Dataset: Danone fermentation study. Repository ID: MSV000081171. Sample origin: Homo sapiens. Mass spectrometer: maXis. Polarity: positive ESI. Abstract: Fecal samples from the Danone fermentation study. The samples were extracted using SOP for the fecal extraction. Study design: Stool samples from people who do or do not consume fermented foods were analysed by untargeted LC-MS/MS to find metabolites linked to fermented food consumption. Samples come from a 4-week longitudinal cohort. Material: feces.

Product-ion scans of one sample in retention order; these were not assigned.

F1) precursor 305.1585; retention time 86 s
MZ           I(rel)
89.0223      5
107.0425     10
113.0583     10
120.0786     5
123.0544     8
150.9848     8
185.0433     6
197.0100     6
210.0383     7
212.9871     8
225.0488     10
242.0930     8
268.2831     7
280.8109     5
281.8961     6
283.0365     8
296.9697     5
305.1560     100

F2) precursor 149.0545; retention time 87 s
MZ           I(rel)
105.0319     100
115.9998     6
120.9481     6
132.0345     7
132.0508     5
138.0537     7
143.0041     9
145.8726     5

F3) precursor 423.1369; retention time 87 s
MZ           I(rel)
123.0413     29
139.0395     30
147.0457     11
160.9865     6
165.0555     18
169.0473     8
180.9871     15
209.0841     6
222.0910     7
256.9447     7
261.1085     9
287.0205     8
291.0854     100
292.0909     18
327.2751     6
352.0703     13
365.1413     11
423.1320     7

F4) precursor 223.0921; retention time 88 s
MZ           I(rel)
97.9912      6
105.0349     7
124.9356     5
136.9333     7
139.9221     8
149.0109     9
154.9412     7
159.9669     6
160.9924     9
163.0739     8
167.0696     9
177.0531     6
179.0007     8
183.9155     10
205.0867     6
207.0952     7
210.8999     6
223.0940     100

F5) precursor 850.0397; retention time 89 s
MZ           I(rel)
177.9879     5
179.0055     5
243.9432     10
245.9392     8
256.9552     6
262.0597     5
270.9605     5
319.9297     8
320.9183     6
439.5266     6
562.6178     5
675.9808     12
703.6492     5
724.0372     6
730.7879     5
808.0009     100
809.0000     22
850.0430     46

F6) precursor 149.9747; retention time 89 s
MZ           I(rel)
95.0468      7
97.0876      8
105.0136     7
105.0307     26
105.0418     20
106.0370     6
106.9573     7
120.9802     5
128.0213     6
133.9998     6
140.9531     7
142.0242     8
149.9764     100

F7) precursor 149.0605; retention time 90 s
MZ           I(rel)
95.0417      2
105.0330     29
106.0472     3
132.0086     2
146.0319     3
149.0580     100

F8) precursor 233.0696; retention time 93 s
MZ           I(rel)
100.0742     30
105.0309     59
116.9989     18
118.9447     27
137.9977     16
140.0728     33
144.1015     24
168.9881     24
173.0473     23
187.0246     20
193.0549     23
197.0103     50
205.0311     34
208.9623     36
209.0627     100
215.0209     33
218.0637     20
229.9970     26

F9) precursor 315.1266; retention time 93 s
MZ           I(rel)
105.0334     16
149.0590     100
150.0622     13

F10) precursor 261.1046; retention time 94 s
MZ           I(rel)
105.0340     7
127.0723     9
143.1056     5
146.0738     5
149.0953     6
153.1244     7
161.0929     5
191.0039     7
215.0858     10
215.1109     8
217.1209     11
233.9862     7
235.0362     5
245.0443     9
249.0057     5
257.0470     7
261.1071     100

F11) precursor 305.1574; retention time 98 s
MZ           I(rel)
83.0467      7
137.0417     5
155.0282     6
163.0595     8
185.1230     5
196.9680     6
199.1735     5
210.0558     6
213.0939     5
219.0547     7
246.0632     8
263.9018     7
280.0679     6
281.9138     6
288.1690     10
303.1038     11
303.1488     10
305.1577     100

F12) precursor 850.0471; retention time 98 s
MZ           I(rel)
170.9365     8
175.9845     6
291.0805     7
299.9272     9
319.9345     6
398.0425     8
451.9488     7
471.9629     8
563.9625     6
563.9940     8
590.6960     6
620.9050     7
675.9835     20
687.0037     7
693.9914     7
808.0018     100
808.9947     16
850.0406     44

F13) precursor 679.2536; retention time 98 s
MZ           I(rel)
337.1048     51
338.1063     11
365.1342     100
366.1377     20

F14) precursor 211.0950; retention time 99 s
MZ           I(rel)
105.0332     38
106.0263     7
135.1158     6
149.0573     100
150.0618     10
151.0706     6
151.1230     8
153.0197     7
160.0230     8
163.9760     6
186.9647     5
193.0352     5
211.0946     18

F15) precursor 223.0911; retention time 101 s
MZ           I(rel)
95.0840      5
105.0307     7
113.9651     6
118.0325     6
153.1405     7
171.9957     8
177.9802     5
179.0323     5
197.0301     7
205.0802     5
209.0452     8
220.0266     5
220.9678     6
223.0914     100

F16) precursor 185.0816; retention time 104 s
MZ           I(rel)
74.9726      7
102.9704     8
111.0051     7
117.9820     12
130.0510     9
137.0346     8
144.9875     11
145.0526     8
145.9723     8
153.0479     12
154.0607     21
155.0325     36
159.0337     8
163.9695     10
167.1068     12
167.1430     8
177.9801     8
185.0805     100

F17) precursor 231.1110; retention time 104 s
MZ           I(rel)
105.0347     34
151.0699     28
158.0957     100
159.1001     31
162.0422     25
179.0994     30
181.0447     58
188.0621     25
193.0143     32
197.0101     28
197.1147     34
213.0373     34
214.0890     32
217.0957     28
221.0741     27
227.0568     32
227.9584     32
231.1087     72

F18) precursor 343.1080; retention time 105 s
MZ           I(rel)
105.0314     32
163.0374     4
163.0745     100
164.0779     12
181.0504     16

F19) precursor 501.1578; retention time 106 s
MZ           I(rel)
83.0483      7
86.0940      6
114.0539     6
149.0558     6
154.0158     6
183.0959     6
184.0362     6
191.0267     5
215.0220     6
223.0255     6
263.0848     8
348.9008     6
365.1369     9
406.4222     7
416.1288     6
425.1046     11
499.0837     11
501.1586     100

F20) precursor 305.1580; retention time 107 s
MZ           I(rel)
85.0997      4
119.0913     6
133.0838     4
137.0608     18
138.0585     3
141.1604     5
145.0896     3
167.0678     3
187.0246     3
198.0364     3
201.0555     4
224.9989     7
227.0853     5
257.0725     3
264.9924     4
294.8806     4
303.1597     4
305.1572     100

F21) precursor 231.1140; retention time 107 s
MZ           I(rel)
97.9705      32
105.0314     80
129.0723     57
131.9694     35
154.9380     34
158.0927     100
159.1014     35
167.0704     42
179.0006     58
185.0930     40
191.0298     34
197.0142     34
200.0130     35
200.0551     57
209.0634     49
212.1685     34
214.0713     34
215.1339     40

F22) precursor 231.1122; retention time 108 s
MZ           I(rel)
95.0833      12
105.0304     11
132.0415     14
135.0745     14
143.0537     16
143.0730     45
145.0788     19
148.1071     11
152.0579     12
158.0961     100
159.0928     36
168.0736     16
179.0293     15
187.1231     12
188.0311     12
197.0064     13
214.0903     17
215.0274     13

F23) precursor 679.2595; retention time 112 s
MZ           I(rel)
143.0696     4
149.0589     8
185.0750     6
337.1038     75
338.1129     10
365.1360     100
366.1397     35

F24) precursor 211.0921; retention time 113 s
MZ           I(rel)
77.0379      9
105.0329     36
149.0591     100
150.0609     11
165.1374     4
166.0848     5
193.1328     6
211.0923     11

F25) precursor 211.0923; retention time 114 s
MZ           I(rel)
95.0238      8
95.0611      5
96.0489      7
105.0318     66
106.0371     5
134.0588     9
135.0530     7
149.0026     7
149.0570     100
150.0589     6
151.0912     7
151.1095     6
152.0752     6
166.0508     5
179.0663     6
193.1360     27
195.1441     6
197.0121     6

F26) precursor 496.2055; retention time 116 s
MZ           I(rel)
137.0614     19
153.0520     13
154.0621     22
163.0606     8
185.0784     100
186.0824     11
197.0041     13
205.0506     12
209.0773     13
211.7953     7
253.1001     9
259.0658     9
281.0966     8
285.0960     10
298.0251     14
325.0792     8
347.1237     8
493.1593     8

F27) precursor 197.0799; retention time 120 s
MZ           I(rel)
98.9759      4
105.0292     10
125.0602     19
126.0604     4
138.0263     6
150.0317     5
150.9717     5
151.0384     73
151.0731     5
152.0452     7
154.9434     5
156.9618     7
163.9482     4
173.9842     5
179.0707     28
179.1000     7
181.0868     11
197.0818     100

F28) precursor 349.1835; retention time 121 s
MZ           I(rel)
83.0840      3
101.0581     3
153.0524     12
154.0587     7
170.0544     3
171.0615     4
185.0796     45
186.0836     13
187.0402     3
265.1483     4
282.0744     4
293.2130     4
299.0878     3
302.1185     3
314.9511     3
327.0674     3
347.1680     7
349.1819     100

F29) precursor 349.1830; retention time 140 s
MZ           I(rel)
105.0329     5
118.0847     6
125.0952     5
131.9734     6
149.0585     46
150.0617     5
163.0743     17
165.0879     6
211.0959     4
233.0780     29
261.1095     8
267.1558     7
281.1368     5
283.1501     11
315.1223     13
337.1042     100
338.1069     22
343.1554     4

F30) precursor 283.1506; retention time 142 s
MZ           I(rel)
121.0269     7
125.0954     14
140.9928     10
151.1131     7
155.0836     10
178.0091     8
184.9800     8
185.1231     9
193.0451     11
204.1045     10
207.1029     11
219.0921     9
247.2345     7
265.0359     7
265.1435     25
268.0678     8
281.0311     7
283.1491     100

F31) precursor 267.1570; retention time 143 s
MZ           I(rel)
85.0629      4
95.0508      4
121.1009     4
144.0432     4
148.0726     5
161.1173     5
169.0153     4
177.0083     4
180.0638     5
183.8364     7
197.0114     5
204.0786     4
205.0282     4
215.0139     5
227.0546     5
248.1211     7
255.0610     5
267.1574     100

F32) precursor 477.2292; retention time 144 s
MZ           I(rel)
146.0787     4
179.0034     3
208.1401     3
217.0442     3
229.0804     3
254.0749     3
267.1254     3
267.1555     5
297.0794     3
304.1468     4
313.0856     3
337.1030     28
398.0805     3
412.1532     3
413.1054     4
447.1130     3
474.2556     3
477.2296     100

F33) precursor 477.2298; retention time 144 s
MZ           I(rel)
123.0495     3
123.1168     2
151.0328     3
267.1542     6
281.1532     3
295.0563     2
301.8271     3
315.1096     2
337.0982     11
338.1066     3
351.0482     3
352.6678     3
352.8451     2
363.0607     3
374.1449     2
395.1956     3
475.2828     2
477.2287     100

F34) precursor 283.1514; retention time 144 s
MZ           I(rel)
84.9606      7
95.0855      9
107.0784     8
135.0732     6
150.0607     7
165.0864     7
179.0043     6
188.0627     10
201.1528     6
206.1496     7
223.1273     7
232.1644     6
241.1033     8
249.0381     6
253.0682     7
265.1006     7
269.8291     7
283.1501     100

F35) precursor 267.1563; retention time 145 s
MZ           I(rel)
105.0348     52
107.0279     48
133.0087     38
160.9898     72
164.0751     41
166.9854     54
197.1609     43
199.0524     39
209.0895     48
209.1110     44
210.0517     43
214.1106     41
215.0411     49
217.0439     41
225.9560     56
234.1301     39
249.1100     100
259.1097     54

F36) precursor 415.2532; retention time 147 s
MZ           I(rel)
89.0579      90
93.0714      6
105.0353     9
117.0917     6
133.0845     94
134.0850     17
149.0563     13
177.1138     40
178.1110     6
202.0033     7
221.1362     24
233.0785     8
239.1496     6
265.1674     6
326.7693     6
327.1952     5
371.2263     10
415.2538     100

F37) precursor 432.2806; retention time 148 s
MZ           I(rel)
89.0585      41
133.0832     27
134.0925     7
177.1126     7
205.0527     8
224.1354     6
238.9988     6
239.1483     6
247.0895     6
305.0973     6
309.1853     8
317.0907     6
318.1909     6
327.1990     10
371.2367     8
415.2566     100
416.2560     24
432.2800     61

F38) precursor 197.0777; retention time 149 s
MZ           I(rel)
105.0673     7
106.0383     11
108.0431     9
109.0651     8
125.1015     7
151.0094     6
151.0387     11
154.0467     7
155.0019     14
155.0706     6
164.0391     13
172.9519     13
175.0748     8
179.0052     8
179.1049     11
181.0488     9
190.0962     8
197.0790     100

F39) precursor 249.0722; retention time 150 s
MZ           I(rel)
100.0285     6
107.0878     3
111.0763     5
161.1323     6
168.9657     4
182.1225     3
189.0934     5
197.0184     4
198.0483     4
202.0862     4
204.0762     7
218.0775     11
220.1094     7
230.0790     4
231.0534     6
231.1190     5
238.0412     4
249.0732     100

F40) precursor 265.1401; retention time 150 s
MZ           I(rel)
105.0323     11
131.0457     7
173.0118     10
177.0390     9
178.0529     7
191.1214     7
197.0143     16
204.0538     12
207.0584     8
207.0994     82
209.1143     17
215.0236     9
219.1063     7
242.8867     8
249.1107     31
250.0862     9
256.0791     10
265.1435     100

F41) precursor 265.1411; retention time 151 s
MZ           I(rel)
81.0613      5
105.0336     10
133.0694     5
162.0848     4
164.1137     5
171.0092     5
179.0017     7
195.0463     8
201.1228     5
204.0340     5
207.0728     6
207.0978     32
208.1022     6
215.0240     5
216.0724     4
249.0532     6
255.1111     8
265.1422     100

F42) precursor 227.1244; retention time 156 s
MZ           I(rel)
98.0623      6
105.0329     18
133.1008     9
142.9851     8
149.0613     12
151.1132     6
166.0870     26
174.1367     13
181.0191     7
185.1203     7
191.0997     8
191.1413     10
205.0446     6
208.1288     10
209.1546     29
211.0935     9
216.2600     7
227.1242     100

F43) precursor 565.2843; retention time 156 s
MZ           I(rel)
161.1142     3
215.0573     3
220.0450     4
249.1168     3
306.1016     3
309.1355     5
337.0995     12
363.1335     3
365.0905     5
365.1391     6
371.0702     4
383.1243     4
392.0616     3
445.0544     4
531.0414     4
563.1474     24
563.2191     4
565.2822     100

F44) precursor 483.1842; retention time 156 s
MZ           I(rel)
105.0705     6
151.0412     5
181.0459     9
199.0925     5
207.1055     12
238.0504     5
241.0790     6
267.1635     6
274.9958     7
299.0778     6
306.0655     6
327.1173     5
354.1005     6
397.1366     6
425.2868     6
481.1714     9
481.2614     100
483.1906     6

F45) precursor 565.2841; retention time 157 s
MZ           I(rel)
181.0478     1
212.7753     1
249.0747     1
249.1068     1
251.1308     1
267.1644     1
307.0485     1
337.1038     8
338.1170     2
339.1132     1
365.0911     1
462.1089     1
479.1970     1
545.2980     2
546.0045     2
563.1378     13
563.1994     1
565.2840     100

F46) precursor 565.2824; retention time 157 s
MZ           I(rel)
151.0370     1
184.1017     1
249.0761     1
250.0745     1
252.1320     1
323.1549     1
337.1030     15
338.1036     2
339.1122     2
339.1757     1
340.1034     1
342.8784     1
365.1439     1
371.1102     1
404.2064     1
544.2901     1
563.1411     4
565.2824     100

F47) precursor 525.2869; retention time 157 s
MZ           I(rel)
84.0827      2
89.0600      2
131.0712     2
151.0412     2
153.0502     2
181.0488     18
185.0810     3
199.0563     2
219.1028     3
249.0770     1
265.1443     1
281.1393     2
283.1463     2
337.1048     4
343.1066     2
344.1046     2
523.2809     2
525.2874     100

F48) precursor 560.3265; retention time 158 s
MZ           I(rel)
89.0575      39
99.0414      28
122.0205     16
133.0733     12
149.0661     12
165.0951     13
177.1130     12
180.9887     13
182.0519     15
247.1026     14
295.1030     12
337.1065     93
338.1036     13
354.3025     17
543.1442     13
543.3065     100
544.3084     28
560.3307     78

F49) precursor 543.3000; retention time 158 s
MZ           I(rel)
87.0412      15
133.0857     25
149.0838     13
155.0557     16
233.0846     15
283.0806     12
283.1502     31
337.1029     100
339.9419     18
343.0883     13
345.1399     12
460.4834     13
498.4934     38
507.4970     41
518.9618     14
541.1783     22
541.2725     72
543.2919     74

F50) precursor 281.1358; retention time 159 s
MZ           I(rel)
84.0920      10
85.0627      10
123.0333     11
123.1171     10
137.0597     13
150.0290     10
158.0582     10
179.0014     19
188.9206     9
197.0090     9
236.0667     11
245.1350     10
246.1549     17
251.1263     18
263.1304     10
265.1408     13
267.0538     11
281.1325     100

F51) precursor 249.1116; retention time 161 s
MZ           I(rel)
115.0804     7
117.0896     5
121.0253     5
129.0710     7
147.0815     4
153.0532     6
159.0782     9
169.0672     5
175.0770     4
187.0761     6
189.0886     7
192.0760     6
204.0795     7
205.0883     5
217.0175     5
232.1188     5
232.1397     4
249.1122     100

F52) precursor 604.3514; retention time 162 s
MZ           I(rel)
89.0605      24
133.0857     19
167.0735     11
173.0857     17
177.1125     12
181.0446     11
239.1473     10
249.1077     15
250.1088     10
251.1279     12
265.1528     9
301.0791     9
307.1522     18
365.1236     11
452.1798     10
587.3278     100
588.3340     40
604.3536     62

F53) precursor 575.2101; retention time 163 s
MZ           I(rel)
137.0601     2
245.1783     2
249.1121     6
251.0944     2
261.1099     5
285.0643     2
337.1045     7
365.1372     8
366.1277     4
417.1548     2
449.1136     2
457.1013     2
495.1630     4
572.1966     3
572.3193     2
572.7133     2
573.2172     2
575.2115     100

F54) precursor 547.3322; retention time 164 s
MZ           I(rel)
87.0427      17
89.0576      64
133.0855     85
134.0878     6
177.1116     28
178.1176     7
181.0538     12
221.1398     17
222.1445     7
233.0785     7
265.1552     8
309.1886     7
327.2010     9
337.1045     50
338.1136     8
503.3077     6
545.2015     21
547.3333     100

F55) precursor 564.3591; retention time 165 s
MZ           I(rel)
89.0586      51
90.0624      6
133.0844     30
135.0894     5
221.1345     7
249.1150     6
253.1374     5
265.1682     7
291.0401     5
337.1042     26
338.1049     8
353.1990     7
371.2400     7
387.1399     6
547.3347     84
548.3259     21
549.3426     5
564.3611     100

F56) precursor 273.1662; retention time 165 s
MZ           I(rel)
83.0479      6
93.0694      5
96.0810      5
114.0612     5
116.8635     8
125.0726     5
155.0955     5
182.9360     5
197.0107     8
197.1131     6
210.0478     6
215.0131     5
220.1007     7
223.9053     5
229.9435     5
238.0611     7
257.0736     6
273.1668     100

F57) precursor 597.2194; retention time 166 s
MZ           I(rel)
167.0688     26
171.0816     15
174.0357     11
181.0484     30
187.0760     11
245.9400     14
249.1106     37
251.0831     15
267.1195     13
267.1554     11
317.0826     13
337.0686     15
337.1048     100
415.1281     13
417.1554     33
421.1826     15
435.1632     41
436.1722     16

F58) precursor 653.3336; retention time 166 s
MZ           I(rel)
337.1051     80
338.1071     11
653.3356     100

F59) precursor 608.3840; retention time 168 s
MZ           I(rel)
87.0418      7
89.0584      21
133.0839     29
134.0883     3
177.1105     9
221.1412     5
267.1578     10
268.1576     4
293.1416     7
295.1489     4
365.1355     7
591.2121     3
591.2652     4
591.3575     46
592.2858     3
592.3671     11
593.3604     4
608.3843     100

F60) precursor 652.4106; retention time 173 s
MZ           I(rel)
89.0584      19
133.0851     26
177.1123     6
221.1424     4
337.1038     100
338.1061     18
635.3861     19
636.3928     6
652.4109     65
